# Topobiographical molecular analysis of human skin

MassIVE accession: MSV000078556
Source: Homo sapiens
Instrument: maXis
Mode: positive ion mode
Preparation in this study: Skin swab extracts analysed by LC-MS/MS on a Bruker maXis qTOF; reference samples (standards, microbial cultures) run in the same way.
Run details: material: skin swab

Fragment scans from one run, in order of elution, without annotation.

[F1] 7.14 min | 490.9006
[124.0836 41.7],[133.0839 83.3],[177.1126 80.6],[221.1414 57.0],[243.1508 68.1],[285.2794 63.9],[287.6835 38.9],[327.7623 38.9],[371.7862 68.1],[384.2464 75.0],[384.7395 87.5],[392.7486 100.0],[395.2331 41.7],[415.8237 41.7],[479.3177 55.6],[482.3458 90.3],[488.3279 51.4],[488.3597 58.3]

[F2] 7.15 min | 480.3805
[133.0853 14.3],[141.1126 8.3],[177.1116 10.2],[221.1416 16.6],[232.1276 11.5],[254.1389 8.9],[330.2381 14.8],[362.2268 13.3],[370.7330 8.8],[373.2155 22.1],[468.8441 53.6],[469.3461 47.9],[469.8468 28.4],[471.3218 100.0],[471.8248 46.4],[477.3573 31.8],[477.8609 45.5],[478.3635 22.2]

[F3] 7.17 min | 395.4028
[105.0674 40.6],[111.1184 41.7],[117.0705 45.8],[119.0839 92.7],[124.1212 39.6],[131.0863 39.6],[133.1012 57.3],[135.1127 61.5],[143.0835 59.4],[145.1017 72.9],[147.1150 40.6],[159.1170 100.0],[175.1484 39.6],[199.1473 40.6],[247.2452 61.5],[261.2625 76.0],[263.2710 45.8],[275.2739 44.8]

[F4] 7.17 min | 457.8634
[133.0857 22.8],[141.1132 10.6],[177.1113 13.2],[221.1352 13.5],[333.1867 11.2],[351.1975 18.8],[351.6986 14.6],[438.3200 10.7],[446.8316 91.3],[447.3321 39.7],[447.8352 33.7],[448.3397 10.9],[449.3096 100.0],[449.8096 51.9],[450.3099 10.4],[455.3428 37.0],[455.8436 15.5],[456.3528 10.7]

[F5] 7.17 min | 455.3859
[133.0871 5.6],[141.1094 6.2],[241.2533 6.5],[285.2755 7.2],[289.1664 5.7],[340.2118 11.8],[348.7265 4.9],[349.2252 5.2],[351.2007 8.5],[351.6979 6.6],[438.3128 8.0],[446.8299 100.0],[447.3315 29.2],[447.8344 21.6],[448.3279 6.4],[449.3105 54.3],[449.8098 31.6],[450.3096 6.9]

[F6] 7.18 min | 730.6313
[115.1096 41.4],[166.0923 46.6],[173.1524 100.0],[199.1373 39.7],[204.1541 50.0],[230.1502 43.1],[232.2048 53.4],[267.2766 46.6],[315.0258 41.4],[334.1732 41.4],[337.1054 56.9],[415.2277 50.0],[427.2527 41.4],[455.2602 44.8],[465.3481 41.4],[468.5446 44.8],[618.9331 43.1],[713.5247 60.3]

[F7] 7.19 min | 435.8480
[133.0850 14.5],[155.1011 10.3],[221.1373 8.5],[285.2755 6.2],[329.1877 36.2],[329.6901 8.9],[377.2131 7.2],[393.2020 7.0],[416.8118 8.5],[424.8189 29.1],[425.3177 26.2],[425.8213 17.6],[426.8172 6.2],[427.2961 100.0],[427.7982 53.7],[428.2995 10.3],[433.3365 12.8],[433.8344 7.6]

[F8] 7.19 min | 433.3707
[133.0861 16.6],[232.1292 13.8],[243.1475 15.6],[285.2780 24.8],[305.7543 12.0],[318.1909 12.6],[326.7033 27.0],[329.1843 23.9],[352.2529 11.7],[416.2995 23.6],[416.8188 13.2],[417.3363 12.6],[424.8179 77.3],[425.3196 65.0],[425.8205 19.3],[427.2975 100.0],[427.7951 36.8],[428.2968 13.2]

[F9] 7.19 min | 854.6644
[167.0828 15.9],[178.1171 16.7],[187.1469 17.4],[227.1319 15.9],[377.2069 18.9],[449.9097 16.7],[515.0156 15.9],[605.3517 16.7],[637.3845 15.9],[642.0359 19.7],[673.8716 17.4],[791.8690 15.9],[810.5808 21.2],[835.6323 16.7],[850.6388 62.9],[851.6417 100.0],[851.9066 15.9],[852.6561 25.8]

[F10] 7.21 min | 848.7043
[133.0854 41.7],[145.0675 14.1],[177.1133 14.7],[244.2059 16.0],[245.1544 16.0],[269.8212 17.2],[329.3085 20.9],[371.2341 14.7],[486.3159 14.1],[572.5929 16.6],[714.3843 16.6],[808.0032 36.8],[830.9836 15.3],[831.6030 100.0],[832.6063 36.8],[833.6061 17.2],[838.0423 16.0],[845.5195 21.5]

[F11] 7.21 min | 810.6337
[123.0801 16.5],[128.1538 17.3],[184.0997 16.5],[187.1524 18.1],[203.1100 17.3],[210.0883 16.5],[246.8976 16.5],[353.2652 25.6],[376.2423 19.5],[419.0610 18.1],[433.1331 17.3],[479.3398 27.1],[765.5225 17.3],[770.5200 17.3],[789.5820 36.8],[791.5939 22.6],[806.6109 100.0],[807.6064 74.4]

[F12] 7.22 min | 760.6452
[117.0916 9.1],[133.0861 29.3],[177.1117 38.2],[197.2223 7.0],[221.1390 12.5],[222.1454 7.0],[265.1635 13.8],[285.2776 37.2],[309.1873 16.6],[329.3074 25.0],[353.2166 9.6],[397.2452 7.8],[441.2692 13.0],[547.3390 9.3],[655.4869 7.9],[743.5509 100.0],[744.5551 39.9],[745.5502 18.1]
